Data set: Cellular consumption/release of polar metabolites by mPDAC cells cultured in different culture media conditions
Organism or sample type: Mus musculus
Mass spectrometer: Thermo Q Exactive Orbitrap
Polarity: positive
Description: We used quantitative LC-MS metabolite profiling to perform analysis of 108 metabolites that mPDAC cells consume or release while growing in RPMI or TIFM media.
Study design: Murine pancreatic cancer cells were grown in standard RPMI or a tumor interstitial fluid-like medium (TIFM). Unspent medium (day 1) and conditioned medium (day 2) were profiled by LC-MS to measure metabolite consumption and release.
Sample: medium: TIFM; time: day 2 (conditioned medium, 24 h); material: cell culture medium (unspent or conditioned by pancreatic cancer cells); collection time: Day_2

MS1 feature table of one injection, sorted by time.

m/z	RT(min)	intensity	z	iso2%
286.153	10.25	1.5e5	-	-
261.121	10.25	1.4e5	-	-
315.159	10.27	5.5e5	-	-
105.043	10.27	5.5e5	-	-
308.092	10.27	2.9e5	-	-
292.153	10.27	2.7e5	-	-
173.137	10.27	1.3e5	-	-
175.072	10.29	4.2e5	-	-
150.087	10.29	3.6e5	-	-
210.138	10.29	3.3e5	-	-
108.057	10.29	3.2e5	-	-
283.210	10.29	2.0e5	-	-
185.093	10.29	1.5e5	-	-
221.081	10.31	4.6e5	-	-
510.311	10.31	2.6e5	-	-
125.000	10.33	7.6e5	-	-
432.239	10.33	4.3e5	-	-
355.369	10.33	3.8e5	-	-
168.139	10.33	3.5e5	-	-
184.043	10.35	8.7e5	-	-
85.261	10.35	2.4e5	-	-
120.102	10.37	6.5e5	-	-
340.029	10.37	6.0e5	-	-
427.107	10.37	3.8e5	-	-
469.810	10.37	3.5e5	-	-
138.036	10.37	3.3e5	-	-
98.820	10.37	3.0e5	-	-
152.945	10.37	3.0e5	-	-
115.618	10.37	2.9e5	-	-
411.560	10.37	2.6e5	-	-
301.953	10.37	2.3e5	-	-
395.162	10.39	9.9e5	-	-
159.511	10.39	9.5e5	-	-
353.109	10.39	7.6e5	-	-
148.069	10.39	7.5e5	-	-
98.984	10.39	7.5e5	-	-
263.050	10.39	6.2e5	-	-
301.128	10.39	5.8e5	-	-
166.027	10.39	4.9e5	-	-
204.124	10.39	4.8e5	-	-
